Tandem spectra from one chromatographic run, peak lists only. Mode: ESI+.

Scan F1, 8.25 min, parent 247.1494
# mass RelativeIntensity
83.023 2
107.028 8
108.030 2
124.057 100
125.062 3
148.059 20
154.048 4
165.090 11
189.089 3

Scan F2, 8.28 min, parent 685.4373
# mass RelativeIntensity
685.437 100

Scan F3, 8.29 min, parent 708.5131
# mass RelativeIntensity
383.133 3
439.197 11
440.200 3
495.263 93
496.265 37
497.271 8
551.326 100
552.330 41
553.336 8
607.390 95
608.394 41
609.398 12
610.413 3
663.454 62
664.459 34
665.465 5
666.468 3

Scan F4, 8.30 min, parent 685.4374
# mass RelativeIntensity
685.437 100

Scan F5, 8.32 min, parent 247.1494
# mass RelativeIntensity
83.025 4
107.027 5
124.056 100
125.061 5
148.060 18
154.048 3
165.090 10

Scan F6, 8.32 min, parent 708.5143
# mass RelativeIntensity
439.197 19
440.199 4
495.262 84
496.267 26
497.269 7
551.326 100
552.328 40
553.336 7
607.389 83
608.394 36
609.401 7
663.453 57
664.458 31
665.456 7

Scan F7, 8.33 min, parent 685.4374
# mass RelativeIntensity
685.437 100

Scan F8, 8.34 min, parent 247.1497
# mass RelativeIntensity
83.023 4
107.028 11
120.051 2
124.056 100
125.058 5
148.059 30
154.047 4
165.088 12

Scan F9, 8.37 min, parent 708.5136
# mass RelativeIntensity
383.133 3
439.199 20
440.200 6
495.262 100
496.266 34
497.270 8
551.327 98
552.329 46
553.335 7
607.391 100
608.394 42
609.398 8
663.456 62
664.458 34
665.462 6

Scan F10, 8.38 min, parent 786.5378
# mass RelativeIntensity
105.037 40
106.038 3
122.066 33
123.063 4
124.010 2
124.057 100
125.059 11
439.196 12
440.200 2
495.264 42
496.264 16
497.269 5
551.327 53
552.330 18
553.341 3
607.390 57
608.394 21
609.407 5
663.454 42
664.458 17
665.463 5
784.558 2

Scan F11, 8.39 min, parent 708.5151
# mass RelativeIntensity
439.201 22
440.201 5
495.263 93
496.268 29
497.268 5
551.326 100
552.331 40
553.335 6
607.391 79
608.393 37
609.392 9
663.457 49
664.458 29
665.460 8

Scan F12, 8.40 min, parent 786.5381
# mass RelativeIntensity
105.037 24
122.066 31
123.064 3
124.011 3
124.057 100
125.059 8
439.198 6
495.261 37
496.266 14
497.268 3
551.325 58
552.329 20
553.331 4
607.390 51
608.390 26
609.398 4
663.455 36
664.456 24
665.456 4

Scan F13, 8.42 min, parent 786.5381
# mass RelativeIntensity
105.037 19
106.040 3
122.066 25
123.065 3
124.009 3
124.057 100
125.060 8
439.200 8
495.262 41
496.264 13
497.275 4
551.328 43
552.328 19
553.331 4
607.391 47
608.395 22
609.395 5
663.455 34
664.460 21
665.462 4

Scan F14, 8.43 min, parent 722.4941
# mass RelativeIntensity
439.197 3
495.262 12
496.265 4
551.326 12
552.331 4
607.391 9
608.395 4
663.455 5
664.459 3
685.437 100
686.441 34
687.445 3

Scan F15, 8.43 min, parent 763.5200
# mass RelativeIntensity
101.038 100
102.094 15
439.194 6
495.262 19
496.265 5
551.327 22
552.330 10
553.326 3
607.389 20
608.395 11
663.449 14
664.321 5
664.454 4
761.534 4

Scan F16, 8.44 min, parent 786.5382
# mass RelativeIntensity
105.036 20
122.066 22
123.063 5
124.057 100
125.060 10
439.199 7
495.264 36
496.267 16
497.266 3
551.327 52
552.331 22
553.333 4
607.389 52
608.391 17
609.397 4
663.455 33
664.460 18
665.462 4

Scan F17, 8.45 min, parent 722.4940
# mass RelativeIntensity
439.198 2
495.263 10
496.267 4
551.326 10
552.330 3
607.391 8
608.394 4
663.454 5
664.460 2
685.437 100
686.440 33
687.443 2

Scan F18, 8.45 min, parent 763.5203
# mass RelativeIntensity
101.038 100
102.040 5
102.095 5
439.196 4
495.261 10
496.268 6
551.330 10
552.330 4
607.389 14
608.395 5
663.459 6

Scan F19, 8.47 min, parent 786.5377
# mass RelativeIntensity
105.037 28
122.066 26
123.066 3
124.008 3
124.057 100
125.040 3
125.058 9
439.195 4
440.200 3
495.262 41
496.265 15
497.267 4
551.325 49
552.332 20
553.331 5
607.390 54
608.398 19
609.395 5
663.454 40
664.457 23
665.464 5

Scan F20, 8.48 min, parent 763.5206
# mass RelativeIntensity
101.038 100
102.040 11
102.094 13
495.264 14
496.264 4
551.336 13
552.341 4
607.390 18
663.456 6
664.453 5
665.450 4

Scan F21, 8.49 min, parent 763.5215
# mass RelativeIntensity
97.043 3
101.037 100
102.040 6
102.093 13
495.258 14
551.330 12
552.328 5
553.331 4
563.465 4
607.389 16
608.389 8
663.460 7
664.315 5
664.454 5
685.440 5

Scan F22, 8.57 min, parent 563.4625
# mass RelativeIntensity
226.935 5
282.264 4
310.294 6
560.391 5
560.517 100
561.123 4
561.524 27
563.464 19

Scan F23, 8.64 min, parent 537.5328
# mass RelativeIntensity
254.231 3
256.244 2
281.280 14
282.265 100
283.268 22
299.292 17
300.294 3
311.283 3
537.533 3

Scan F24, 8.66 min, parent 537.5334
# mass RelativeIntensity
256.246 3
281.282 12
282.265 100
283.268 24
299.292 19
300.294 5

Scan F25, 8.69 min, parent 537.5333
# mass RelativeIntensity
281.281 13
282.265 100
283.268 20
284.272 3
299.292 14
300.296 3

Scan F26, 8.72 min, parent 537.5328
# mass RelativeIntensity
117.929 2
158.939 3
256.248 3
281.280 17
282.265 100
283.268 26
284.278 4
299.291 17
300.299 3
311.281 3
537.532 3

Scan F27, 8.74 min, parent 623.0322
# mass RelativeIntensity
125.961 7
248.967 4
287.935 7
288.919 4
289.931 8
290.912 6
291.922 5
292.909 4
331.942 12
333.938 4
351.949 10
352.933 4
353.945 5
373.952 7
393.962 20
395.954 6
413.968 19
415.966 15
455.983 19
457.978 7
475.990 23
477.987 45
540.003 100
541.005 10
558.016 36
559.018 4
623.033 73

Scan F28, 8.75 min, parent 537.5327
# mass RelativeIntensity
90.941 3
158.938 5
254.228 2
256.244 5
281.281 14
282.265 100
283.268 19
284.280 6
299.291 17
300.294 7
311.287 4
535.318 3

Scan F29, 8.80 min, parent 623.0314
# mass RelativeIntensity
208.943 4
247.915 5
267.924 4
287.934 4
289.929 7
290.917 4
329.951 6
331.942 10
332.923 4
333.941 5
349.954 4
351.949 9
352.929 4
353.943 7
373.955 6
391.964 6
393.963 20
395.959 8
413.974 15
415.967 15
455.982 22
457.976 6
475.994 24
477.986 34
478.982 6
540.003 100
541.009 9
558.013 25
559.021 4
621.415 5
623.031 84

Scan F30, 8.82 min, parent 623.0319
# mass RelativeIntensity
247.918 3
248.964 4
287.930 3
289.931 6
290.916 3
291.925 3
308.925 3
309.939 4
311.933 4
331.943 13
333.937 4
336.934 4
351.950 8
352.936 4
353.944 6
371.958 4
373.956 6
393.962 26
395.960 5
413.971 15
414.956 4
415.967 12
416.951 4
455.984 23
457.979 6
475.990 23
477.984 38
478.974 4
540.004 100
541.006 7
558.015 30
559.005 5
623.031 62

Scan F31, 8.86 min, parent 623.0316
# mass RelativeIntensity
287.940 4
289.931 5
290.915 5
329.945 4
331.941 12
332.929 4
349.952 5
351.952 8
353.944 5
373.950 5
393.963 25
394.959 4
395.957 5
413.969 10
414.951 4
415.965 11
455.982 23
457.979 9
475.987 22
477.984 34
540.004 100
540.996 7
558.014 30
559.009 4
623.032 70

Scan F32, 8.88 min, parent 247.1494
# mass RelativeIntensity
83.025 5
107.028 11
124.057 100
125.060 5
148.060 23
165.089 10
189.092 2

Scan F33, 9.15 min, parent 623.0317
# mass RelativeIntensity
125.961 4
245.922 3
269.920 5
287.937 4
289.928 7
290.918 4
291.925 4
329.948 4
331.942 10
333.935 5
349.954 3
351.951 12
352.933 5
353.943 4
393.963 23
411.972 4
413.970 17
415.967 14
416.959 4
455.982 18
457.977 6
475.990 20
477.985 32
478.983 4
540.004 100
541.008 8
558.014 33
623.033 74

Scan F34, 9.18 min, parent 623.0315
# mass RelativeIntensity
204.952 4
269.920 5
287.935 6
289.928 8
290.913 4
329.944 5
331.943 12
333.937 4
351.950 7
353.946 5
373.956 7
393.962 25
413.971 12
415.964 12
455.983 21
457.976 5
475.990 24
477.984 37
478.977 4
540.005 100
541.006 8
558.015 35
623.032 81

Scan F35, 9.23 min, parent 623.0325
# mass RelativeIntensity
200.931 6
226.932 4
269.923 4
289.930 7
290.917 5
309.938 4
331.942 12
333.939 5
351.949 8
353.943 6
373.957 5
393.964 17
395.958 4
413.970 13
415.968 13
455.982 17
457.980 8
475.990 23
477.985 36
478.975 4
540.004 100
541.004 7
558.014 32
623.032 80

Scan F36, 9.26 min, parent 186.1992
# mass RelativeIntensity
74.059 17
142.132 5
162.968 11
171.080 5
183.071 6
184.071 5
186.199 100

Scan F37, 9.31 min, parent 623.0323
# mass RelativeIntensity
125.961 5
248.964 4
287.932 5
289.929 9
290.915 4
291.924 4
329.947 4
331.943 13
333.938 4
351.950 11
353.947 7
391.966 4
393.963 25
411.976 4
413.969 15
415.965 15
455.982 23
457.978 5
475.990 20
477.985 41
540.004 100
541.009 7
558.015 31
623.031 84

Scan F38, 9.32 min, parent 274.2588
# mass RelativeIntensity
70.026 6
88.040 18
100.042 6
102.056 6
106.053 16
212.217 9
254.234 9
256.243 13
272.241 5
274.259 100

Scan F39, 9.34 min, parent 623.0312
# mass RelativeIntensity
125.962 4
267.925 4
269.922 4
287.933 5
289.929 9
290.915 5
291.924 5
311.936 5
329.947 6
331.942 14
333.940 5
349.953 4
351.948 10
352.933 4
353.947 5
373.956 5
393.962 26
395.959 5
411.974 4
413.971 16
415.965 13
455.982 21
457.979 7
475.990 24
477.985 41
478.981 4
540.004 100
541.008 10
558.016 33
623.031 84

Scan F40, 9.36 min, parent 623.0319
# mass RelativeIntensity
125.962 4
269.921 6
287.936 5
289.929 7
290.915 5
291.925 4
311.937 4
329.948 3
331.942 12
333.939 4
349.953 4
351.951 9
352.935 4
353.946 6
373.955 4
393.962 25
395.957 5
413.971 16
415.965 14
455.983 24
457.978 6
475.989 24
477.985 36
540.004 100
541.006 8
558.015 29
623.032 74

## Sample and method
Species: Bacillus sp.
Acquired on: impact HD
Extract: SPE HLB, 100% MeOH elution
Material: culture extract of skin isolate
Setting: human skin isolate
Medium: TSB
Data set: Human Skin Microbiome Isolates
